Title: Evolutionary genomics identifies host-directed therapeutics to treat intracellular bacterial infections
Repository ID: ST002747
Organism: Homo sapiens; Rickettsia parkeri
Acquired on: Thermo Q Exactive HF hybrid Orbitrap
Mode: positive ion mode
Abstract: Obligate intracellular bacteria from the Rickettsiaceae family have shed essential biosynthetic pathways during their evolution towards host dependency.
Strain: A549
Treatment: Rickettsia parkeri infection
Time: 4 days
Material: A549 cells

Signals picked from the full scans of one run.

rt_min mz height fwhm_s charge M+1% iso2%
9.76 1456.0168 1.5e6 5 - - -
9.77 905.8280 1.1e6 11 - - -
9.77 1407.0053 4.9e6 7 1 88 36
9.77 1475.9882 2.1e6 7 - - -
9.77 880.7188 1.0e6 7 1 83 -
9.78 856.7387 4.6e6 14 1 61 -
9.78 1454.0113 2.9e6 8 1 104 -
9.78 1023.8825 1.4e6 6 - - -
9.78 1477.9993 9.6e5 8 1 58 -
9.79 1437.0343 1.1e6 6 - - -
9.79 610.5405 1.0e6 18 1 42 -
9.81 970.7860 1.0e7 7 1 67 -
9.81 824.6817 3.7e6 12 - - -
9.81 932.7698 2.0e6 12 1 71 -
9.81 851.6995 1.2e6 10 - - -
9.82 1415.9946 2.4e6 6 1 111 66
9.82 1437.9730 2.2e6 6 1 84 42
9.82 865.6680 1.2e6 14 - - -
9.83 781.7111 2.8e6 10 1 35 -
9.83 939.8211 2.1e6 5 - - -
9.83 573.4879 1.6e6 17 - - -
9.83 929.8357 8.1e6 19 - - -
9.83 765.5778 3.4e6 156 - - -
9.83 883.7580 3.0e6 17 - - -
9.84 1497.0520 5.9e6 8 1 97 -
9.84 952.8319 3.6e6 6 1 78 -
9.85 780.7078 5.9e6 10 - - -
9.85 849.6943 5.8e6 12 1 54 -
9.85 938.8176 2.9e6 7 - - -
9.85 873.6968 1.9e6 5 1 60 -
9.85 438.3787 1.0e6 19 - - -
9.86 223.6910 1.2e6 9 - - -
9.87 1459.0368 8.7e6 6 1 82 41
9.87 899.7100 7.3e6 6 1 64 22
9.87 223.9417 9.0e5 9 - - -
9.88 978.8480 1.0e7 9 1 68 -
9.89 964.8331 9.2e6 9 1 65 -
9.89 925.7254 6.9e6 6 1 66 23
9.89 915.6843 1.7e6 7 1 72 -
9.89 941.6995 1.7e6 6 1 65 -
9.89 223.6840 1.2e6 8 - - -
9.92 876.7104 1.4e6 7 - - -
9.92 920.8781 1.3e6 6 - - -
9.92 752.5643 1.1e6 29 - - -
9.92 230.4386 1.0e6 8 - - -
9.93 1004.8639 1.1e7 9 1 75 -
9.93 807.7267 1.1e7 12 - - -
9.93 1395.0061 6.7e6 6 1 83 -
9.93 1022.8167 4.8e6 6 1 79 55
9.93 1406.0003 1.9e6 8 - - -
9.93 230.1877 1.6e6 8 - - -
9.93 959.7894 1.4e6 6 - - -
9.93 951.7414 1.1e6 8 - - -
9.93 1425.9717 2.3e6 9 1 86 -
9.93 1523.0657 1.0e6 7 1 96 57
9.93 1377.9812 1.0e6 7 - - -
9.94 928.8323 1.2e7 19 - - -
9.94 1485.0522 1.6e6 6 - - -
9.94 1487.0604 9.8e5 5 - - -
9.95 1403.9943 4.4e6 7 1 84 -
9.95 976.8325 3.0e6 10 1 90 -
9.95 1397.0131 2.7e6 6 1 34 -
9.95 230.1951 1.6e6 9 2 33 -
9.95 230.4459 1.1e6 8 - - -
9.96 996.8011 7.3e6 15 1 73 -
9.96 961.7972 4.2e6 7 1 64 -
9.96 1017.8676 2.8e6 7 - - -
9.96 958.7857 1.7e6 12 - - -
9.96 900.7998 4.2e6 20 - - -
9.96 1030.8790 3.4e6 7 - - -
9.96 1002.8478 1.0e6 7 - - -
9.98 1016.8647 3.7e6 7 - - -
9.98 826.7287 2.5e6 5 1 60 -
9.98 987.8126 1.6e6 5 - - -
9.98 1531.1305 1.3e6 8 1 95 -
9.98 362.0025 1.2e6 8 2 30 -
9.99 1432.0167 6.5e6 8 - - -
9.99 882.7544 5.0e6 19 - - -
9.99 901.8044 2.2e6 20 - - -
9.99 1031.8828 2.1e6 8 - - -
9.99 361.7517 1.4e6 8 2 46 -
9.99 1486.0548 1.1e6 8 - - -
9.99 1446.8239 1.1e6 8 - - -
9.99 362.0166 1.0e6 8 - - -
9.99 361.7661 1.3e6 8 2 47 -
9.99 1517.1162 1.2e6 8 1 94 -
10.00 1451.9867 8.0e6 8 1 103 52
10.00 911.7819 4.6e6 7 1 68 -
10.00 603.5349 4.3e6 9 1 43 -
10.00 752.7126 2.6e6 6 1 49 -
10.00 988.8196 1.2e6 5 1 49 -
10.00 1447.2505 1.0e6 6 1 86 -
10.00 1003.8509 9.6e5 8 - - -
10.01 1032.8867 1.1e6 8 - - -
10.02 1451.0502 6.1e6 8 - - -
10.02 875.7103 2.4e6 15 - - -
10.02 954.8479 1.0e7 10 1 74 26
10.02 852.7441 7.1e6 6 1 63 16
10.02 926.8163 3.7e6 9 1 68 -
10.02 1277.3530 1.3e6 4 - - -
